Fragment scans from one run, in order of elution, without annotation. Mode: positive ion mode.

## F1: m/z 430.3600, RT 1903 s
vs (above 60% of base peak): [311.2857]
s (25-60%): [300.2513,301.1701,357.2170,412.3650]
m (5-25%): [244.1219,245.1024,299.3637,318.9196,320.8972,342.0267,413.2120]
w (below 5%): [243.2851,280.1563,289.2810,312.2035,328.2184,340.9294,343.0957,374.3229,394.3807,421.0275]

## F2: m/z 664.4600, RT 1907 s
vs (above 60% of base peak): [496.2684]
s (25-60%): [184.0732,495.2650,552.3314]
m (5-25%): [185.0770,439.2015,440.2063,551.3298,608.3936]
w (below 5%): [186.0790,593.4852,607.3896,664.4565]

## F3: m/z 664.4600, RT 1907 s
vs (above 60% of base peak): [608.4204]
m (5-25%): [552.3727,607.4739]
w (below 5%): [184.0409,551.3785,609.0826,646.5845]

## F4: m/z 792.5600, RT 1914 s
vs (above 60% of base peak): [607.5836]
m (5-25%): [605.5905,606.6171]
w (below 5%): [184.0182,521.4606,651.5850,774.6226]

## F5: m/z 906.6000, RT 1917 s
vs (above 60% of base peak): [646.6626,888.7175]
s (25-60%): [607.3771,645.6263,819.6225,821.6206,889.7885]
m (5-25%): [184.2020,283.2401,429.0694,495.3853,538.5540,587.8665,595.6251,623.5995,625.7357,707.5702,765.7380,783.7971,788.6910,846.7737,847.6780]

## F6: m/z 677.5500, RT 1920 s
vs (above 60% of base peak): [184.0731]
s (25-60%): [185.0771]
m (5-25%): [186.0781]
w (below 5%): [124.9999,215.1121,219.8156,277.7287,304.7817,322.8099,362.8409,415.1328,475.2512,486.0829,492.8276,529.2203,605.5366]

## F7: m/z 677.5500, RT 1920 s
vs (above 60% of base peak): [184.0127]
s (25-60%): [184.9984]
m (5-25%): [186.0318,621.4685,659.5318,660.5806]
w (below 5%): [617.5834,649.5868]

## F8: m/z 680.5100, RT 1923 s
vs (above 60% of base peak): [184.0733]
s (25-60%): [185.0770]
m (5-25%): [186.0777]
w (below 5%): [124.9998,262.2532]

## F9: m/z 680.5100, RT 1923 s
vs (above 60% of base peak): [183.9991]
s (25-60%): [185.0049]
m (5-25%): [186.0127,624.4075]
w (below 5%): [469.2715,500.5172,568.4256,623.4257,662.5488]

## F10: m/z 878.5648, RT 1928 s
vs (above 60% of base peak): [184.0257]
s (25-60%): [860.6790]
m (5-25%): [536.5933,550.3670,577.5522,578.6487,579.5981,604.5867,605.5699]
w (below 5%): [185.0700,554.4697,568.4023,603.6267,607.6851,622.1943,679.5455,693.7498,791.5928,793.6144,819.5723,842.9725,861.7585]

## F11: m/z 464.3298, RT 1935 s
vs (above 60% of base peak): [249.1253]
s (25-60%): [446.3860]
m (5-25%): [117.0046,145.0581,167.0252,193.0541,327.1427,408.2732,447.3568]
w (below 5%): [119.0235,147.0383,200.1709,221.1579,228.2501,264.2463,339.3352,344.3156,407.2842,417.3781,418.4169,428.3395,445.4998]

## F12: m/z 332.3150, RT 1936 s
vs (above 60% of base peak): [122.0364,314.2878]
s (25-60%): [284.2824,315.2432]
m (5-25%): [258.1232,276.1084,290.2980,296.3702,297.2612,313.3611]
w (below 5%): [108.0823,119.1312,122.9501,134.0060,149.1436,192.2341,224.1054,240.2968,270.2170,272.1938,285.3451,286.1943]

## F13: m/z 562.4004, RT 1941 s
vs (above 60% of base peak): [544.4434]
s (25-60%): [270.2625,506.4453,545.4849]
m (5-25%): [219.2293,280.2889,288.2549,298.3178,352.3778,353.2895,356.2263,502.5022,526.4800,527.4486,534.5666,551.0115,553.3223,553.9606]
w (below 5%): [247.2474,264.2289,303.1417,319.2145]

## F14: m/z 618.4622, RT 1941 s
vs (above 60% of base peak): [562.4188]
m (5-25%): [280.1416,341.3508,561.7972,582.5613,600.3954,601.4548]
w (below 5%): [265.2366,269.2964,277.1908,279.2762,281.0774,283.2156,308.1694,339.2750,342.3429,455.4189,520.6249,560.6907,563.2309,583.5132,609.5695]

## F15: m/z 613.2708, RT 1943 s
vs (above 60% of base peak): [596.1830]
s (25-60%): [239.1829]
m (5-25%): [340.0141,557.4525]
w (below 5%): [221.2294,240.0562,269.2287,327.3549,556.4305,594.8914,597.1468]

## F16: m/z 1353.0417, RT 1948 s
vs (above 60% of base peak): [675.5741,678.6122,861.6361]
m (5-25%): [692.6626]
w (below 5%): [450.3690,676.5571,689.6555,802.6104,858.7666,862.6454,1294.0931,1353.0410]

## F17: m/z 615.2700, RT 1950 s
vs (above 60% of base peak): [598.1515]
s (25-60%): [239.1708]
m (5-25%): [240.1869,241.1905,341.2452,342.0732,596.6583]
w (below 5%): [297.2450,327.2790,328.2885,339.9394,480.8829,503.3121,541.0900,555.4515,558.4659,559.3726,580.5381]

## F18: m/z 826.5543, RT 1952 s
vs (above 60% of base peak): [184.0731]
m (5-25%): [222.0135,341.3044,627.5334]
w (below 5%): [93.0697,95.0855,97.1013,102.0548,104.1069,105.0699,109.1010,119.0856,120.9662,124.0366,124.9999,133.1007,146.9813,185.0770,203.1792,269.2260,605.5491,643.4689]

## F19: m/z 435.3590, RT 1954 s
vs (above 60% of base peak): [323.1239,379.1749]
s (25-60%): [99.0047,417.3245]
m (5-25%): [113.0536,119.0298,201.1464,210.9993,219.1128,239.1986,314.2867,321.0105,365.2759,393.2866,407.3011,418.3520]
w (below 5%): [247.2112,267.1137,325.0945,380.2097,399.3715,416.5019]

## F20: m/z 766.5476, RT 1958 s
vs (above 60% of base peak): [184.0099]
s (25-60%): [625.5471]
m (5-25%): [403.2809,748.5859,749.5589]
w (below 5%): [182.1294,184.8649,341.3298,364.2372,377.2813,406.3386,495.5051,521.5105,523.5380,524.3746,581.6043,583.4890,668.5243,679.5469,706.4698,707.5848,747.7537]

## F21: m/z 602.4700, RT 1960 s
vs (above 60% of base peak): [570.5139]
m (5-25%): [265.2105,313.3242,314.2537,439.3569,546.3604,567.4189,584.5053,585.4590,593.6847]
w (below 5%): [315.2542,319.2170,339.3648,341.3366,342.2954,345.2343,476.3786,515.3839,545.4612,547.3149,556.4866,583.7526]

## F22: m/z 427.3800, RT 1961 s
vs (above 60% of base peak): [269.1585,315.2131]
s (25-60%): [185.0872,297.1464]
m (5-25%): [128.9932,203.0859,287.1898,409.3730]
w (below 5%): [110.9930,141.0870,251.1323,270.3376,371.2433]

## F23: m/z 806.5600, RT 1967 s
vs (above 60% of base peak): [184.0115]
m (5-25%): [184.9989,607.5703,788.5008]
w (below 5%): [185.9931,480.3454,495.4141,535.5170,537.2231,605.5787,606.5860,621.5233,665.6724,719.4727,747.5077,789.4400]

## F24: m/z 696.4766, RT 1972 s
vs (above 60% of base peak): [516.5040]
s (25-60%): [534.5164,640.4269]
m (5-25%): [262.2154,504.5025,518.5247,679.4779]
w (below 5%): [184.0033,245.1942,272.3120,311.2461,420.3561,476.3328,584.4135,639.4119,648.5540,678.5775]

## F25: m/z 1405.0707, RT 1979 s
vs (above 60% of base peak): [701.6383,704.6071,887.6315]
m (5-25%): [718.6375]
w (below 5%): [683.6688,702.6358,703.6805,715.6901,730.7410,807.7933,828.6212,884.7899,885.7870,888.5236,1387.2609]

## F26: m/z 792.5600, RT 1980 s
vs (above 60% of base peak): [607.5894]
m (5-25%): [184.0167,605.6188,606.6152]
w (below 5%): [502.3790,503.3820,521.4844,608.2777,651.6069,733.5159,774.5856]

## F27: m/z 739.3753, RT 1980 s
vs (above 60% of base peak): [184.0732]
m (5-25%): [155.0102,162.9555,185.0768,211.0363]
w (below 5%): [93.0699,95.0856,97.1009,98.9844,107.0851,109.1010,121.1011,135.1172,136.9993,149.1326,163.1474,247.2427,263.2375,265.2528,321.2767,401.2432,680.4396]

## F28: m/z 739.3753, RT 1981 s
vs (above 60% of base peak): [722.3361]
s (25-60%): [680.4800]
m (5-25%): [183.9946,365.3379]
w (below 5%): [185.0513,210.9971,265.2092,303.2205,347.3007,383.3209,401.2225,419.3229,475.2834,556.5587,598.5965,603.5668,679.5331,720.6656]

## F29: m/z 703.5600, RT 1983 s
vs (above 60% of base peak): [184.0286]
s (25-60%): [185.0058]
m (5-25%): [186.0011,685.6260]

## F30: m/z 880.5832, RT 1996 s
vs (above 60% of base peak): [184.0052]
m (5-25%): [579.6278,793.5927,862.4993,880.5897]
w (below 5%): [184.8407,286.9623,550.3908,556.5630,568.4427,570.3508,578.5696,581.7054,606.6252,607.7648,681.6130,697.6122,744.5688,821.7506,837.6023,845.4818,863.4171]

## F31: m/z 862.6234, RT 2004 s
vs (above 60% of base peak): [184.0731]
s (25-60%): [146.9813,207.9978,236.0289,543.4360]
m (5-25%): [120.9667,158.9208,264.2682,344.2090,400.2438,495.3545,521.4544,552.7818,645.7366,649.4872,655.5726,667.4299,677.5392,679.3612]

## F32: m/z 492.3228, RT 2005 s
vs (above 60% of base peak): [474.4709,475.3515]
s (25-60%): [436.3239,437.2121]
m (5-25%): [264.2408,435.3454,439.1351,473.5104]
w (below 5%): [236.1829,252.2660,253.2889,254.2814,270.3378,380.2311,391.3486,395.2270,418.3681,419.3298,446.4026,451.1886,457.3535,483.5680]

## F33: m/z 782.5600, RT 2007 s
vs (above 60% of base peak): [184.0097]
m (5-25%): [184.9815,186.0084,641.5178,723.5238,764.7400]
w (below 5%): [509.5022,523.4866,537.5706,599.6347,628.6378,681.5357,695.5723,724.5491,764.1105,765.6778]

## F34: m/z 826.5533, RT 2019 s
vs (above 60% of base peak): [627.5613]
m (5-25%): [641.5943,725.5248,767.4769,808.6392]
w (below 5%): [184.0318,221.9249,341.2735,552.5195,628.2657,643.5825,728.6127,768.4672]

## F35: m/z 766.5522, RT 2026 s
vs (above 60% of base peak): [184.0232,625.5637]
s (25-60%): [403.2705,679.5875,748.5636]
m (5-25%): [185.0057,364.3113,375.2465,392.3361,495.5278,581.6050,623.5864,624.5870,706.8233,707.5364,749.6085]
w (below 5%): [377.3191,463.4672,493.5166,523.5739,608.5472,668.6392]

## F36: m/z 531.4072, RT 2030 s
vs (above 60% of base peak): [345.1996]
s (25-60%): [273.1383,291.1360,513.4061]
m (5-25%): [111.0641]
w (below 5%): [122.9214,125.0555,167.1065,169.0968,185.1283,241.1088,255.2065,291.8083,363.1758,474.3381,475.3014,512.7277,514.3444]

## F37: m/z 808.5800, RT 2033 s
vs (above 60% of base peak): [184.0311,790.6133]
s (25-60%): [482.3862,650.4758]
m (5-25%): [185.0054,537.3973,621.4930,649.4935,666.4722,667.5804,749.6561]
w (below 5%): [186.0833,222.1185,535.5535,549.7253,606.3358,623.5620,625.6451,648.5256,678.5995,762.6003,791.6630]

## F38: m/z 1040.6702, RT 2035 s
vs (above 60% of base peak): [1022.6898]
m (5-25%): [536.5689,698.6270,752.6470,860.6400,878.7643,1005.7139,1022.0400,1023.5866]
w (below 5%): [264.1166,518.6034,554.5436,615.9078,693.7265,716.6783,757.4023,904.6415,939.8109,982.7695,984.4679,994.6573,1010.7206]

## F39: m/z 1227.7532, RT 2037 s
vs (above 60% of base peak): [1006.7394,1209.7942]
s (25-60%): [538.5029,844.6984,1024.6599,1042.6862,1154.8937]
m (5-25%): [502.5131,520.6054,682.6686,750.5366,752.4515,862.7517,900.6907,904.7326,942.9447,952.4810,1065.8689,1098.6759,1136.7800,1181.0061,1210.8787]

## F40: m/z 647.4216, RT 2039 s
vs (above 60% of base peak): [535.2966,591.3593,647.4225]
m (5-25%): [479.2344]

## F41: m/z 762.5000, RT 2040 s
vs (above 60% of base peak): [621.5251]
m (5-25%): [184.0261,577.5469]
w (below 5%): [185.0380,622.2159,744.6475]

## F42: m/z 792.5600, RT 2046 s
vs (above 60% of base peak): [607.6068]
m (5-25%): [184.0399,605.6142,606.6093,651.5960]
w (below 5%): [401.3101,521.4933,593.7023,608.3407,733.5219,773.9942,774.6370,775.6567]

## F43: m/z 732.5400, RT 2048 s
vs (above 60% of base peak): [184.0254]
s (25-60%): [185.0209]
m (5-25%): [186.0084]
w (below 5%): [714.4153]

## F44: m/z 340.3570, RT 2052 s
vs (above 60% of base peak): [340.3537]
s (25-60%): [322.2773]
m (5-25%): [247.1966,265.2133,284.1313,304.2776,305.3078,323.2641]
w (below 5%): [121.0379,123.0957,135.0534,149.1330,163.0211,214.2420,228.2151,241.2466,248.2827,256.2487,266.2089,270.2751,283.2366,321.2994]

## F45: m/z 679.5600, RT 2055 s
vs (above 60% of base peak): [623.4106]
s (25-60%): [184.0178,661.4620]
m (5-25%): [185.0053,567.3336,595.4111]
w (below 5%): [186.0004,340.3088,605.3941,607.4407,624.2848,662.4985,679.5653]

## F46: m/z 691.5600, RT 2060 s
vs (above 60% of base peak): [184.0732]
s (25-60%): [185.0769]
m (5-25%): [186.0776]
w (below 5%): [124.9998,579.5925]

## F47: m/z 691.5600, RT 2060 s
vs (above 60% of base peak): [184.0121]
s (25-60%): [185.0070]
m (5-25%): [186.0001,673.5819]
w (below 5%): [550.5266,635.4714]

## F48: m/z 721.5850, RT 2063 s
vs (above 60% of base peak): [184.0013]
m (5-25%): [362.1954,665.4278,703.5893,721.5881]
w (below 5%): [184.9844,359.3192,360.2718,363.2528,595.4899,597.5673,637.5151,661.4692,662.5690,704.5964]

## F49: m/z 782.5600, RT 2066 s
vs (above 60% of base peak): [184.0193]
m (5-25%): [185.0146,185.9920,641.5556,723.5389]
w (below 5%): [462.3306,509.5463,599.4996,722.5644,764.6275]

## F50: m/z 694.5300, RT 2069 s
vs (above 60% of base peak): [184.0732]
s (25-60%): [185.0768]
m (5-25%): [186.0775]
w (below 5%): [124.9998,309.2787,311.2948]

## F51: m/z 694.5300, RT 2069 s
vs (above 60% of base peak): [184.0116]
s (25-60%): [185.0161]
m (5-25%): [186.0236,336.2023,359.2486,570.4844,638.4250,676.5388]
w (below 5%): [309.2519,311.3503,337.2139,553.5584]

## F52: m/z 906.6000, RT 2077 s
vs (above 60% of base peak): [646.6447,847.6843,888.7336]
s (25-60%): [184.0147,605.7651,606.6655,607.8099,821.7466,889.7321]
m (5-25%): [283.2563,287.1567,309.2460,324.3728,431.6749,604.6564,723.6391,734.5779,797.9488,801.5264,819.7411,877.6543,884.6077]

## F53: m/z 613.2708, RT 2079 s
vs (above 60% of base peak): [596.1064]
s (25-60%): [239.1573,557.3387]
m (5-25%): [327.2758,339.9783,594.7464]
w (below 5%): [221.1219,250.2428,255.1624,269.1903,283.2849,303.1657,356.0885,357.1251,488.4632,489.4865,501.2224,539.3677,542.6356,556.4644,577.5327,597.1057]

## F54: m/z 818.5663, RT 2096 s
vs (above 60% of base peak): [184.0121]
s (25-60%): [759.4698]
m (5-25%): [523.3788,633.6418]
w (below 5%): [185.1014,236.0401,463.2499,505.3801,508.3967,522.3552,524.4096,547.5007,550.4209,619.6766,631.7043,632.6345,635.3768,703.4429,760.4758,799.6091,800.6396,801.6748]

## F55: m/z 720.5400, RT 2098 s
vs (above 60% of base peak): [184.0036]
m (5-25%): [184.9932,185.9826,359.2225,362.2194,702.5608]
w (below 5%): [336.1834,579.6048,596.4760]

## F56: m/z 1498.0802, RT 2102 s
vs (above 60% of base peak): [718.5663,780.6023]
m (5-25%): [732.5958,794.6931,806.6007,963.6692,1439.1571]
w (below 5%): [692.5679,719.4880,781.7813,782.9059,901.6495,904.6310]

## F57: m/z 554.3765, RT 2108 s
vs (above 60% of base peak): [339.1670]
m (5-25%): [221.0549,235.0963,536.4899]
w (below 5%): [117.0188,130.9960,261.1182,340.3533,498.4012,537.4952]

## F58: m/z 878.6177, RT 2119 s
vs (above 60% of base peak): [860.6638]
s (25-60%): [536.4822,819.5606]
m (5-25%): [577.4990,579.5959,605.5917,695.5777,861.8480]
w (below 5%): [183.9858,518.5978,551.6097,554.6342,578.5796,679.7012,693.7336,698.6422,716.6780,742.5911,791.4012,820.5449]

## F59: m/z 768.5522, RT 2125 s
vs (above 60% of base peak): [183.9791]
m (5-25%): [627.5566,709.5087]
w (below 5%): [482.3057,495.4185,523.5150,585.4997,708.5193,750.4730]

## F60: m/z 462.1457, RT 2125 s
vs (above 60% of base peak): [359.0275]
s (25-60%): [156.1580,219.1727,341.0172,405.2769,428.9510,444.0229]
m (5-25%): [160.1080,272.7931,324.1638]

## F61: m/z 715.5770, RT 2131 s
vs (above 60% of base peak): [184.0244,574.5403]
m (5-25%): [573.6109,656.4836,697.5957]
w (below 5%): [184.8756,698.6038]

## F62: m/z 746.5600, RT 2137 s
vs (above 60% of base peak): [183.9935]
s (25-60%): [388.2313]
m (5-25%): [184.9970,186.0028,359.2361,386.2341,605.6449,622.6013,728.5220]
w (below 5%): [339.2806,361.2758,364.2453,408.2348,463.2751,561.5982,703.4819,729.6080,746.5535]

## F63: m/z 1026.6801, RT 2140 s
vs (above 60% of base peak): [1008.7015]
m (5-25%): [520.7129,521.7270,522.5592,540.7063,605.2431,685.4926,699.7791,751.1829,782.7935,812.3156,828.7802,907.9101,917.9018,951.0747,972.7578,991.8476,997.8497,1009.8090]
w (below 5%): [416.2162,895.5416,964.7665]

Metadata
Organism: Homo sapiens
Mass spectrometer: LTQ Orbitrap Velos
Preparation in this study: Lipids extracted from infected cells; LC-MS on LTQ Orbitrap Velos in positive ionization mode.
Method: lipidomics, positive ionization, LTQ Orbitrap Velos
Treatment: mock infection
Material: cells
Dose: MOI 5
Time: 12 h post-infection
Strain: 2B4
Data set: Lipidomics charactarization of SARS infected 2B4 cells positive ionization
